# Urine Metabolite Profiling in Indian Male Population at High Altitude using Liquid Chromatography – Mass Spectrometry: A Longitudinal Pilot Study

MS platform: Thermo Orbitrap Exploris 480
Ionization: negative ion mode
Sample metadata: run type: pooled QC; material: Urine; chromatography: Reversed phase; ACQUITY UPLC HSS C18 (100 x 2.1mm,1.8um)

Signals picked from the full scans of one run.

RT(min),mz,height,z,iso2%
3.96,516.1641,2.6e6,-,-
3.96,589.2234,2.5e6,-,-
3.98,677.1917,8.6e6,-,-
3.98,604.1328,5.3e6,1,-
3.98,607.1501,4.7e6,1,-
3.98,747.2337,4.7e6,-,-
3.98,188.9903,4.1e6,-,-
3.98,593.1168,4.1e6,-,-
3.98,127.0147,3.8e6,-,-
3.98,619.2342,2.8e6,-,-
3.98,471.0801,2.6e6,-,-
4.00,227.1031,1.4e7,-,-
4.00,126.0307,1.1e7,-,-
4.00,128.0351,9.8e6,-,-
4.00,137.0241,5.2e6,-,-
4.00,236.0782,4.6e6,-,-
4.01,370.1132,4.8e6,-,-
4.01,188.9914,3.8e6,-,-
4.01,731.2022,3.2e6,-,-
4.01,395.0278,2.5e6,-,-
4.03,588.1013,1.6e7,1,-
4.03,109.0294,1.5e7,-,-
4.03,318.0281,9.3e6,1,-
4.03,230.9962,8.7e6,1,-
4.03,190.9900,5.3e6,-,-
4.03,577.0856,5.2e6,1,-
4.03,435.1398,4.6e6,1,-
4.03,206.0453,4.3e6,-,-
4.03,239.9965,3.9e6,-,-
4.03,266.0696,3.0e6,-,-
4.03,232.0278,2.8e6,-,-
4.05,211.0831,1.1e7,-,-
4.05,547.0749,9.1e6,1,-
4.05,455.0489,8.6e6,1,-
4.05,575.0698,8.5e6,1,-
4.05,117.0556,6.7e6,-,-
4.05,125.0242,5.7e6,-,-
4.05,293.0329,5.5e6,-,-
4.05,1153.4368,4.0e6,1,-
4.05,351.1286,3.2e6,-,-
4.05,676.1172,2.7e6,1,-
4.05,273.0972,2.5e6,-,-
4.07,294.0646,1.0e7,-,-
4.07,421.1703,8.5e6,1,-
4.07,272.1034,5.7e6,-,-
4.07,777.2440,4.3e6,1,-
4.07,630.1924,3.7e6,1,-
4.07,360.1402,3.0e6,1,-
4.07,779.2595,2.5e6,-,-
4.08,112.0515,7.0e6,-,-
4.08,373.0766,4.8e6,1,-
4.08,380.1201,4.8e6,-,-
4.08,657.1226,4.4e6,-,-
4.08,445.0974,3.7e6,1,-
4.08,243.1231,3.4e6,-,-
4.10,258.0071,1.9e7,1,-
4.10,271.1292,1.5e7,1,-
4.10,184.0610,1.2e7,-,-
4.10,401.1077,4.2e6,1,-
4.10,616.0961,3.7e6,-,-
4.12,355.0660,8.7e6,1,19
4.12,517.0575,4.8e6,-,-
4.12,161.0815,4.2e6,-,-
4.12,176.9858,4.1e6,-,-
4.12,264.0904,3.9e6,-,-
4.12,175.0971,3.8e6,-,-
4.13,327.0648,1.3e7,-,-
4.13,128.0351,9.7e6,-,-
4.13,119.0348,8.8e6,-,-
4.13,198.0225,7.0e6,-,-
4.13,668.2040,5.2e6,-,-
4.13,171.0658,4.7e6,-,-
4.13,143.0711,4.6e6,-,-
4.13,207.0327,3.9e6,-,-
4.13,127.0763,3.3e6,-,-
4.13,249.9842,2.6e6,-,-
4.15,346.0913,1.4e7,-,-
4.15,682.2195,1.1e7,-,-
4.15,188.0923,9.1e6,-,-
4.15,389.1077,6.5e6,1,-
4.15,305.0806,6.0e6,-,-
4.15,131.0711,6.0e6,-,-
4.15,572.1289,5.6e6,-,-
4.15,277.1186,4.6e6,1,-
4.15,348.0884,4.2e6,-,-
4.15,387.0922,4.2e6,-,-
4.15,319.1390,4.2e6,-,-
4.15,153.0190,4.1e6,-,-
4.15,227.9966,3.7e6,-,-
4.15,279.1077,3.2e6,-,-
4.15,277.1285,3.2e6,-,-
4.15,311.0877,3.1e6,-,-
4.15,273.1449,2.5e6,-,-
4.17,304.0124,1.2e7,1,-
4.17,393.1391,9.9e6,1,-
4.17,693.2217,9.0e6,-,-
4.17,354.0820,7.3e6,1,-
4.17,371.0838,4.9e6,-,-
4.17,457.1562,4.9e6,-,-
4.17,415.1234,4.6e6,-,-
4.17,342.1296,3.8e6,-,-
4.18,632.1135,1.1e7,1,-
4.18,487.1014,7.4e6,1,-
4.18,137.0242,6.0e6,-,-
4.18,425.0384,3.9e6,-,-
4.18,116.0352,3.2e6,-,-
4.20,765.2061,1.7e7,-,-
4.20,275.1129,1.2e7,-,-
4.20,392.0975,6.8e6,1,-
4.20,361.1493,5.6e6,-,-
4.20,480.0664,4.9e6,-,-
4.20,690.1552,4.8e6,-,-
4.20,566.1500,4.6e6,1,-
4.20,383.1448,3.4e6,-,-
4.20,159.0117,3.2e6,-,-
4.20,231.9914,3.2e6,-,-
4.20,112.0767,2.6e6,-,-
4.20,265.0822,2.6e6,-,-
4.20,685.2416,2.4e6,-,-
4.22,577.1520,1.7e7,-,-
4.22,229.1187,1.5e7,1,-
4.22,269.1136,9.4e6,-,-
4.22,502.1012,8.8e6,1,-
4.22,407.0278,8.5e6,1,-
4.22,366.1295,7.8e6,-,-
4.22,101.0607,7.5e6,-,-
4.22,444.0594,7.4e6,-,-
4.22,173.0814,7.2e6,1,-
4.22,219.0504,6.7e6,-,-
4.22,234.9911,6.6e6,-,-
4.22,758.2353,4.0e6,-,-
4.22,373.1128,3.9e6,-,-
4.22,403.1234,3.8e6,-,-
4.22,207.0770,3.6e6,-,-
4.22,126.0321,3.4e6,-,-
4.22,493.1563,3.3e6,-,-
4.22,456.0594,3.2e6,-,-
4.22,351.1187,2.8e6,-,-
4.22,295.1655,2.5e6,-,-
4.23,570.1813,1.9e7,1,-
4.23,300.0717,1.6e7,1,-
4.23,399.0921,1.4e7,1,-
4.23,366.0819,1.0e7,1,-
4.23,275.0223,9.5e6,-,-
4.23,508.1446,8.9e6,1,-
4.23,412.1601,5.5e6,-,-
4.23,302.1238,5.3e6,-,-
4.23,398.1444,5.1e6,-,-
4.23,210.0402,4.9e6,-,-
4.23,195.0404,4.0e6,-,-
4.23,556.2021,3.6e6,-,-
4.23,276.0903,3.6e6,-,-
4.23,411.0797,3.0e6,-,-
4.23,363.0923,2.9e6,-,-
4.23,240.0506,2.5e6,-,-
4.25,141.0554,1.1e7,1,-
4.25,448.1712,9.7e6,1,-
4.25,474.1504,8.7e6,1,-
4.25,472.0905,5.1e6,1,-
4.25,368.0975,4.9e6,-,-
4.25,129.0554,4.9e6,-,-
4.25,563.1505,4.7e6,1,-
4.25,357.0751,4.3e6,-,-
4.25,219.0868,3.1e6,-,-
4.25,215.0919,3.0e6,-,-
4.25,549.1347,2.5e6,-,-
4.27,419.1547,1.7e7,1,-
4.27,377.1442,1.3e7,1,-
4.27,127.0399,5.3e6,-,-
4.27,192.0695,3.0e6,-,-
4.28,297.1084,1.8e7,-,-
4.28,522.1239,1.4e7,-,-
4.28,233.1024,1.3e7,1,-
4.28,328.0666,1.1e7,1,-
4.28,243.1343,8.0e6,-,-
4.28,264.0904,7.8e6,1,-
4.28,197.0450,5.6e6,-,-
4.28,245.1387,5.4e6,-,-
4.28,354.1184,5.2e6,-,-
4.28,417.1391,4.2e6,-,-
4.28,219.1232,3.9e6,-,-
4.28,391.1236,3.6e6,-,-
4.28,209.0449,3.2e6,-,-
4.28,354.1294,3.1e6,-,-
4.30,193.0349,2.0e7,-,-
4.30,175.0971,1.3e7,-,-
4.30,246.0799,1.1e7,-,-
4.30,284.1244,9.7e6,1,-
4.30,371.0544,6.8e6,-,-
4.30,368.0104,6.3e6,-,-
4.30,538.1187,2.9e6,-,-
4.32,523.1302,2.0e7,-,-
4.32,129.0555,2.0e7,1,-
4.32,151.0397,1.3e7,-,-
4.32,234.9734,1.1e7,-,-
4.32,123.0449,1.1e7,-,-
4.32,356.0976,9.2e6,-,-
4.32,395.0278,6.0e6,-,-
4.32,371.0972,5.9e6,1,-
4.32,671.1451,4.5e6,-,-
4.32,108.0454,3.7e6,-,-
4.32,288.0176,2.7e6,-,-
4.32,136.0164,2.5e6,-,-
4.33,391.1108,2.0e7,1,-
4.33,459.0450,1.5e7,-,-
4.33,227.1031,1.4e7,-,-
4.33,203.0820,1.2e7,1,-
4.33,175.0243,8.4e6,-,-
4.33,180.0660,8.1e6,-,-
4.33,563.1648,7.5e6,-,-
4.33,285.1448,4.0e6,-,-
4.33,261.0221,3.7e6,-,-
4.33,148.0400,3.6e6,-,-
4.33,473.0607,3.1e6,-,-
4.33,403.1234,2.8e6,-,-
4.33,183.0293,2.8e6,-,-
4.33,169.0501,2.8e6,-,-
4.33,168.0059,2.8e6,-,-
4.33,349.9999,2.5e6,-,-
4.35,478.1058,1.5e7,1,-
4.35,123.0450,1.1e7,-,-
4.35,474.1286,1.1e7,-,-
4.35,521.0527,8.7e6,1,-
4.35,165.0427,7.6e6,-,-
4.35,604.0963,6.9e6,1,-
4.35,503.1617,5.7e6,-,-
4.35,226.3883,4.6e6,-,-
4.35,725.1420,4.3e6,-,-
4.35,357.0816,4.2e6,-,-
4.35,687.1396,3.8e6,-,-
4.35,489.0265,3.5e6,-,-
4.35,524.0159,3.1e6,-,-
4.35,248.0227,2.7e6,-,-
4.35,463.1457,2.6e6,-,-
4.37,520.1306,1.3e7,-,-
4.37,539.0997,7.4e6,-,-
4.37,668.1450,6.2e6,-,-
4.37,508.0209,3.3e6,-,-
4.38,607.1259,1.0e7,-,-
4.38,649.1510,8.5e6,1,-
4.38,172.0974,7.5e6,-,-
4.38,530.0451,7.1e6,1,-
4.38,543.0768,6.1e6,1,-
4.38,626.1200,4.8e6,1,-
4.38,329.0505,3.7e6,-,-
4.38,526.0679,3.5e6,-,-
4.38,247.9906,3.5e6,-,-
4.38,333.0754,2.6e6,-,-
4.40,254.1139,1.9e7,1,-
4.40,565.1009,1.2e7,1,-
4.40,125.0242,4.4e6,-,-
4.40,228.1064,2.5e6,-,-
4.42,162.0226,2.0e7,1,-
4.42,258.0071,9.4e6,1,-
4.42,163.0396,5.4e6,-,-
4.42,291.9946,4.5e6,-,-
4.42,245.1387,3.9e6,-,-
4.42,516.0294,3.1e6,-,-
4.42,259.0751,3.1e6,-,-
4.43,212.0017,1.5e7,1,-
4.43,264.0903,8.7e6,-,-
4.43,366.0819,8.4e6,1,-
4.43,545.0593,7.1e6,1,-
4.43,326.0728,6.4e6,-,-
4.43,433.0069,5.2e6,1,-
4.43,214.9650,4.1e6,-,-
4.43,323.1162,3.2e6,-,-
4.43,236.0557,2.5e6,-,-
4.45,343.1023,1.4e7,1,-
4.45,361.1493,1.2e7,1,-
4.45,186.9814,1.1e7,-,-
4.45,143.0347,1.1e7,1,-
4.45,284.1245,1.1e7,-,-
4.45,216.0871,9.1e6,1,-
4.45,205.0170,5.9e6,-,-
4.45,116.0716,5.7e6,-,-
4.45,291.1077,4.2e6,-,-
4.45,244.9755,3.0e6,-,-
4.45,332.0439,2.9e6,-,-
4.45,201.0763,2.8e6,-,-
4.45,238.0749,2.6e6,-,-
4.47,331.0598,1.9e7,-,-
4.47,113.0607,1.5e7,1,-
4.47,285.1448,1.4e7,-,-
4.47,333.0819,9.4e6,1,-
4.47,367.0361,9.2e6,-,-
4.47,277.0379,7.0e6,-,-
4.47,219.1232,5.7e6,-,-
4.47,319.0962,4.7e6,-,-
4.47,296.0624,3.9e6,-,-
4.47,205.0712,3.8e6,-,-
4.47,579.0581,3.8e6,-,-
4.47,262.0747,3.7e6,-,-
4.47,272.0226,3.7e6,-,-
4.47,185.0814,3.5e6,-,-
4.47,406.1244,3.2e6,-,-
4.47,252.0870,2.9e6,-,-
4.47,346.1610,2.8e6,-,-
4.47,321.0278,2.7e6,-,-
4.47,292.0488,2.5e6,-,-
4.48,301.0557,1.9e7,1,-
4.48,167.0345,1.4e7,1,-
4.48,311.0764,1.3e7,1,-
4.48,505.0578,1.2e7,-,-
4.48,189.0763,1.1e7,-,-
4.48,233.1024,9.1e6,-,-
4.48,135.0561,6.6e6,-,-
4.48,373.1129,4.8e6,-,-
4.48,393.0784,4.6e6,-,-
4.48,457.1272,4.1e6,-,-
4.48,221.0483,4.0e6,-,-
4.48,258.0976,4.0e6,-,-
4.48,255.9914,3.8e6,-,-
4.48,214.1079,3.4e6,-,-
4.50,475.0538,1.5e7,-,-
4.50,291.0172,1.2e7,-,-
4.50,327.0713,1.1e7,-,-
4.50,277.1285,1.0e7,-,-
4.50,292.0853,8.6e6,-,-
4.50,472.1572,6.5e6,-,-
4.50,1047.3426,5.6e6,-,-
4.50,345.0817,4.5e6,-,-
4.50,387.0922,4.3e6,-,-
4.50,322.0052,3.4e6,-,-
4.50,243.1231,3.0e6,-,-
4.50,270.0434,2.6e6,-,-
4.50,618.0757,2.5e6,-,-
4.52,544.0753,1.4e7,1,-
4.52,270.0071,5.5e6,-,-
4.52,444.0416,5.4e6,-,-
4.52,549.1268,5.3e6,-,-
4.52,368.9709,4.8e6,-,-
4.52,392.1187,4.3e6,-,-
4.52,395.1182,3.8e6,-,-
4.52,316.1506,3.8e6,-,-
4.52,415.0870,3.3e6,-,-
4.52,490.1487,3.2e6,-,-
4.52,531.0802,3.1e6,-,-
4.52,501.0696,3.0e6,-,-
4.53,172.9958,1.2e7,-,-
4.53,566.1168,1.0e7,-,-
4.53,347.0874,6.5e6,-,-
4.53,346.9891,4.6e6,-,-
4.53,563.1061,3.9e6,-,-
4.55,442.0800,1.5e7,1,-
4.55,126.9857,9.7e6,-,-
4.55,170.9754,8.7e6,-,-
4.55,252.9474,6.9e6,-,-
4.55,268.0819,6.0e6,-,-
4.55,254.1026,5.3e6,-,-
4.55,100.0039,4.7e6,-,-
4.55,296.0226,4.6e6,-,-
4.55,358.0771,3.5e6,-,-
4.55,428.1009,3.3e6,-,-
4.55,456.9866,3.2e6,-,-
4.55,274.9860,2.9e6,-,-
4.57,354.0819,1.3e7,1,-
4.57,217.0170,1.2e7,-,-
4.57,151.0397,7.9e6,-,-
4.57,435.0048,6.3e6,1,-
4.57,226.3889,5.8e6,-,-
4.57,277.0016,5.5e6,-,-
4.57,616.0960,5.1e6,-,-
4.57,256.0278,5.0e6,-,-
4.57,395.0277,4.8e6,-,-
4.57,203.9966,4.5e6,-,-
4.57,312.0176,3.5e6,-,-
4.57,819.0876,3.5e6,-,-
4.57,530.0962,2.9e6,-,-
4.59,599.2555,1.6e7,-,-
4.59,173.9906,1.3e7,-,-
4.59,516.0802,1.0e7,-,-
4.59,342.0819,9.2e6,-,-
4.59,340.9631,8.1e6,-,-
4.59,397.0909,7.4e6,-,-
4.59,542.1433,6.0e6,-,-
4.59,604.0961,5.4e6,-,-
4.59,654.2134,5.2e6,-,-
4.59,183.0294,5.0e6,-,-
4.59,639.1961,4.3e6,-,-
4.59,540.0472,4.0e6,-,-
4.59,657.2131,3.9e6,-,-
4.59,545.0026,3.9e6,-,-
4.59,262.0061,3.8e6,-,-
4.59,803.1256,3.2e6,-,-
4.59,168.0061,3.2e6,-,-
4.59,137.0604,2.9e6,-,-
4.59,372.0746,2.8e6,-,-
4.59,244.0079,2.4e6,-,-
4.60,204.0296,2.0e7,1,-
4.60,175.0970,1.3e7,-,-
4.60,541.1121,4.2e6,-,-
4.60,715.1099,3.3e6,-,-
4.60,637.1423,3.0e6,-,-
4.60,263.0223,2.9e6,-,-
4.60,619.0955,2.9e6,-,-
4.60,300.1215,2.5e6,-,-
4.62,357.0816,1.8e7,1,-
4.62,268.0277,9.1e6,-,-
4.62,493.0101,8.4e6,-,-
